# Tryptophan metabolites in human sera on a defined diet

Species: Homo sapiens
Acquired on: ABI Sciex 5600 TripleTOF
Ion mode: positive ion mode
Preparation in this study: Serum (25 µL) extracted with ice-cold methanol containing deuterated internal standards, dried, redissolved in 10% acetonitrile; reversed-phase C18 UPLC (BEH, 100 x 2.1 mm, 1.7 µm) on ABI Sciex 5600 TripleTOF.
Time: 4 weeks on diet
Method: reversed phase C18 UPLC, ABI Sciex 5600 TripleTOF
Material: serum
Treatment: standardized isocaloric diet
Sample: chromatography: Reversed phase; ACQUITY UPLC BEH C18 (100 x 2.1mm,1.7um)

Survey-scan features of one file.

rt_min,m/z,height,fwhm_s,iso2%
9.78,230.174,3.4e2,21,-
9.78,302.175,1.9e2,9,-
9.78,181.143,1.2e2,48,-
9.78,131.963,1.0e2,16,-
9.78,184.906,8.6e1,41,-
9.78,211.121,8.2e1,11,-
9.78,181.952,7.6e1,57,-
9.81,269.168,5.9e2,14,-
9.81,127.972,7.2e1,25,-
9.81,144.998,6.9e1,67,-
9.85,191.127,3.7e2,14,-
9.85,213.135,3.4e2,23,-
9.85,117.970,3.4e2,25,-
9.85,145.064,2.3e2,14,-
9.85,251.192,2.1e2,18,-
9.85,126.067,1.8e2,18,-
9.85,353.362,1.7e2,18,-
9.85,215.114,1.6e2,18,-
9.85,158.098,1.4e2,37,-
9.85,102.962,1.2e2,41,-
9.85,104.080,6.8e1,23,-
9.89,139.125,5.1e2,21,-
9.89,121.112,2.7e2,16,-
9.89,389.300,2.3e2,16,-
9.89,353.358,1.5e2,30,-
9.89,204.162,9.4e1,18,-
9.97,269.205,6.9e2,14,-
9.97,214.203,5.0e2,16,-
9.97,236.194,3.1e2,37,-
9.97,224.191,2.8e2,9,-
9.97,281.172,2.5e2,14,-
9.97,138.993,2.0e2,23,-
9.97,249.140,1.8e2,39,-
9.97,211.157,1.8e2,37,-
9.97,165.108,1.2e2,32,-
9.97,203.075,8.9e1,32,-
9.97,177.074,6.8e1,23,-
10.01,153.107,8.1e2,12,-
10.01,135.094,7.4e2,12,-
10.01,97.109,6.7e2,14,-
10.01,331.249,5.7e2,16,-
10.01,157.139,5.5e2,9,-
10.01,107.095,4.4e2,12,-
10.01,226.206,4.1e2,14,-
10.01,267.189,4.0e2,14,-
10.01,171.119,4.0e2,16,-
10.01,363.272,3.5e2,12,-
10.01,413.320,3.4e2,14,-
10.01,309.268,3.0e2,14,-
10.01,392.337,2.9e2,21,-
10.01,313.182,2.6e2,30,-
10.01,143.120,2.4e2,14,-
10.01,221.142,2.1e2,39,-
10.01,147.129,2.0e2,25,-
10.01,155.098,1.8e2,25,-
10.01,363.123,1.7e2,11,-
10.01,125.978,1.6e2,39,-
10.01,199.118,1.6e2,14,-
10.01,253.210,1.6e2,16,-
10.01,127.051,1.6e2,53,-
10.01,132.078,1.6e2,34,-
10.01,87.949,1.5e2,21,-
10.01,167.126,1.5e2,23,-
10.01,94.073,1.4e2,30,-
10.01,144.081,1.4e2,32,-
10.01,172.010,1.2e2,48,-
10.01,228.153,1.2e2,16,-
10.01,218.131,1.2e2,12,-
10.01,172.119,1.2e2,14,-
10.01,224.095,1.1e2,32,-
10.01,219.162,1.1e2,25,-
10.01,371.147,1.0e2,23,-
10.01,133.041,1.0e2,28,-
10.01,135.940,6.8e1,25,-
10.04,373.233,6.6e2,7,-
10.04,135.130,3.7e2,16,-
10.04,61.044,3.1e2,18,-
10.04,223.194,2.8e2,7,-
10.04,140.082,2.5e2,30,-
10.04,355.218,2.2e2,14,-
10.04,307.190,1.5e2,32,-
10.04,393.348,1.1e2,30,-
10.04,193.106,9.4e1,60,-
10.04,270.312,9.0e1,23,-
10.04,154.145,8.5e1,16,-
10.04,79.005,8.4e1,37,-
10.04,67.033,8.1e1,18,-
10.04,74.065,7.5e1,34,-
10.04,97.073,7.4e1,14,-
10.04,358.248,6.8e1,25,-
10.08,225.985,1.9e2,28,-
10.08,185.005,1.1e2,14,-
10.08,165.146,8.8e1,18,-
10.08,120.092,7.4e1,16,-
10.12,128.963,7.6e2,16,-
10.12,353.325,3.5e2,11,-
10.12,329.234,3.1e2,25,-
10.24,383.340,6.2e2,9,-
10.24,172.152,3.8e2,11,-
10.24,193.144,3.3e2,51,-
